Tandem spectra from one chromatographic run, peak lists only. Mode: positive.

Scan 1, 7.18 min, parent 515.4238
<5%: 245.1169,260.1601,471.0995,473.1215,488.1148
5-20%: 143.0163
>50%: 513.4099

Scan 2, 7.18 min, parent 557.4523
20-50%: 109.1032,116.0201,122.1050,188.0755,277.1454,299.7003,473.3433,490.3423,555.4041
>50%: 554.8622

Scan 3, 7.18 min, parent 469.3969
20-50%: 173.1149,270.2700,271.2560,368.3524,386.1665,415.8117
>50%: 172.1129

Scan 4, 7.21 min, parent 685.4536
>50%: 298.2788,437.3211,440.2318,496.3028,558.4719,647.5173,681.5483

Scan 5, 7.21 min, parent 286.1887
5-20%: 104.0567,146.0563,147.0690,154.0706,162.0594,170.0589,172.0847,174.0612,176.0692,185.0807,185.9314,189.0822,200.0742,201.0815,216.1028,272.1386,284.1718,284.3374
20-50%: 188.0716,202.0838
>50%: 175.0612,186.0574

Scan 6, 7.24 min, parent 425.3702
5-20%: 186.0540,203.1485,307.0178,365.2414,391.2534,407.2903,408.2931
>50%: 423.3279

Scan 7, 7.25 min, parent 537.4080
20-50%: 164.0378
>50%: 235.2404,285.3239,302.1787,338.2884,351.2115,534.3388,535.3477

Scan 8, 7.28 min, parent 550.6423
5-20%: 117.9579,137.1276,305.1445,344.3057,385.1547,407.7559,504.4323,511.4569,548.1674,548.6274,548.7564
20-50%: 296.3264,299.3501
>50%: 298.3499

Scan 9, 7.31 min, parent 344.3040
20-50%: 98.9843,187.0638,232.1709,341.3904,342.2388
>50%: 328.2667,329.2657

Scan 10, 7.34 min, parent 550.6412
5-20%: 87.9531,152.1154,247.0880,296.3300,301.9128,424.3576,426.8956,478.3930,481.3364,504.4606,547.9633
20-50%: 213.7862,299.3687
>50%: 298.3439,548.6092

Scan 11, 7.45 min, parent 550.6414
<5%: 129.0914,296.3250,397.2206,441.2392,497.2874,503.4325,548.2808
5-20%: 298.3465,299.3589
>50%: 550.6356

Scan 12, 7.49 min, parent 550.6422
20-50%: 207.0292,413.2339,548.6252
>50%: 298.3499,299.3508

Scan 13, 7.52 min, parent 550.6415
<5%: 130.1585,145.0775,157.0614,517.5323,548.6141
5-20%: 147.1191,296.2998,298.3488
>50%: 550.6335

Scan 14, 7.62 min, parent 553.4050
5-20%: 263.2016,298.3526,314.1902,315.1886
20-50%: 551.6330
>50%: 313.1840,550.6304

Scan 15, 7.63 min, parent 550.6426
<5%: 299.3491
5-20%: 263.1992
20-50%: 298.3497
>50%: 313.1812

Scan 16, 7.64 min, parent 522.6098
>50%: 236.1409,270.3296,298.3502,299.1176,361.3782,479.3209,480.3333,481.3676,482.4170,506.3956,520.5935

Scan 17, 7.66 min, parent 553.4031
<5%: 85.1074
5-20%: 298.3520,299.3420
20-50%: 313.1817
>50%: 550.6307,551.6340

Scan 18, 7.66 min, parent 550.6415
5-20%: 232.9876,263.2095,265.1893,284.3021,299.3427,312.1848,314.1909,340.3080,491.3336,511.2408,518.5447
>50%: 298.3516,313.1859,548.6210

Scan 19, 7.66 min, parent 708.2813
<5%: 399.0760,613.1686,654.1929,667.7343,705.5068
5-20%: 299.0331,301.0262,317.0323,333.0678,345.0576,383.0879,479.0803,651.2115,653.2112,669.7397,670.2415,671.2141,685.2596,686.2473
20-50%: 668.2426,669.2371
>50%: 667.2396

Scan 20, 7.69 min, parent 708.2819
<5%: 315.0506,417.1261,533.2200,653.2184
5-20%: 279.1163,317.0476,333.0394,383.0876,385.1036,433.1211,612.1718,651.2059,670.2380,685.2399
20-50%: 668.2388
>50%: 667.2395,669.2318

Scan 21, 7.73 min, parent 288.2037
5-20%: 133.0603,147.0672,174.0194,176.0469,189.0827,192.0745,194.1294,203.0936
20-50%: 146.0574,188.0674
>50%: 175.0615,186.0546,286.1839

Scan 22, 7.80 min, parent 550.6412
<5%: 270.3249,296.3360,544.5408
5-20%: 298.3489,299.3549,415.4256,505.4796
>50%: 550.6339

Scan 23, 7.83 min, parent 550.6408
5-20%: 350.6509,412.3643,415.1519,427.4233,512.3950,513.1166,522.3115,537.7338
20-50%: 527.1590,548.6105
>50%: 298.3453

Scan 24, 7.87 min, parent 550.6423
5-20%: 296.3389,507.3569,509.4229
20-50%: 294.1862,299.3359,503.4414,510.3872,548.6182
>50%: 298.3454

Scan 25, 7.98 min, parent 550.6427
5-20%: 270.1869,296.3340,547.3859
>50%: 298.3495,299.3477

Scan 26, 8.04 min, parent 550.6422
5-20%: 85.1068,139.0364,296.3436,299.3560,466.3376,547.7177,548.4169
>50%: 298.3481

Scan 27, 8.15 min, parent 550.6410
5-20%: 210.0461,259.3077,270.1760,296.3300,299.3408,301.3581,306.3134,355.0790,510.3453,548.7746
>50%: 298.3451

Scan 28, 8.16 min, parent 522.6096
20-50%: 519.3691
>50%: 209.1141,268.3143,375.0872

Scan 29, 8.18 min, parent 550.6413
5-20%: 140.1596,296.3350,368.3545,409.1602,481.2515,544.0334,546.2509,548.6537
20-50%: 299.3534
>50%: 298.3487

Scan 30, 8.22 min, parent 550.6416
5-20%: 263.2141,296.3355,299.3496,300.3615,401.2317
>50%: 298.3499

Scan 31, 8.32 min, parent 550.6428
5-20%: 473.2861,548.6269
20-50%: 296.3651,413.3443,440.2566,501.3401,548.5056
>50%: 298.3459

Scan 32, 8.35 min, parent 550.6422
5-20%: 197.9750,300.3515,492.5462
20-50%: 548.6094
>50%: 298.3505

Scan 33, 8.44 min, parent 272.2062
5-20%: 160.0707,168.0877,172.0822,175.0672,185.0821,214.0946,247.9211,257.1280,270.3135
20-50%: 159.0712,270.1845
>50%: 184.0776,272.2045

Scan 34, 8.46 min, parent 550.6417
<5%: 85.1077,209.0880,218.1049,270.0313,481.2709,501.1607,508.3926,510.6083,517.3422
5-20%: 296.3334,297.3396,299.3482,478.0044,506.7986,522.7349,548.6026
>50%: 298.3479

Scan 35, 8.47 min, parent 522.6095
20-50%: 122.0990,149.1278,186.8848,203.1310,221.9340,226.9472,242.1640,247.1890,266.1594,290.1470,298.3520,299.3499,337.8676,371.1500,477.4471,478.4504,520.5024
>50%: 270.3224

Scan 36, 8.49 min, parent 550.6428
<5%: 271.2473,439.2988,547.3806
5-20%: 296.3406,391.2965,481.2561,509.3773,529.6644
20-50%: 299.3473
>50%: 298.3492

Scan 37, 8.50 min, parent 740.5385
5-20%: 138.9775,145.9973,165.0202,178.0820,237.0921,239.2365,240.2432,261.1703,286.1648,303.2216,441.2454,578.5150,600.5032,694.9246,737.5170
20-50%: 120.9688,415.2182,698.4857
>50%: 164.0095,577.5277,599.5035,697.4821

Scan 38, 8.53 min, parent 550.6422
<5%: 229.1505,288.1947,296.3287,401.3707,509.3809,548.5466
5-20%: 137.9721,210.0190,299.3350,507.2413,507.3561,547.4683
>50%: 298.3461

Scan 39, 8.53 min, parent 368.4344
>50%: 247.0978,248.1308,324.3201,352.3948

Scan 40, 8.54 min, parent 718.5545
5-20%: 98.1110,121.1074,137.1293,149.1427,165.1580,240.2327,265.2543,282.2723,283.2816,302.7770,308.2940,313.2871,339.2947,340.3033,415.2287,515.1965,573.4858,575.5192,622.4962
20-50%: 239.2341,578.5272
>50%: 577.5189

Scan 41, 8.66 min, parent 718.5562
<5%: 313.2815
5-20%: 71.0855,93.0760,97.1095,109.1099,111.0761,113.1004,149.1344,155.0135,195.1782,216.0654,237.1888,265.2578,266.2509,282.2791,308.2881,340.2885,356.9069,579.5364
20-50%: 239.2374
>50%: 577.5177,578.5233

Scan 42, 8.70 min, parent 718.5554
5-20%: 95.0852,109.0967,137.1345,165.1305,198.0382,221.2208,239.2427,265.2509,282.2798,308.3024,313.2577,314.2739,340.2830,392.1522,462.3149,575.5063,576.5105,579.5123,591.0173,611.6958
20-50%: 578.5218
>50%: 577.5192

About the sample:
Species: Pseudomonas aeruginosa
Mass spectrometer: microTOF LC
Genotype: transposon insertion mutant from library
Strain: PA14
Extract: ethyl acetate/methanol
Study: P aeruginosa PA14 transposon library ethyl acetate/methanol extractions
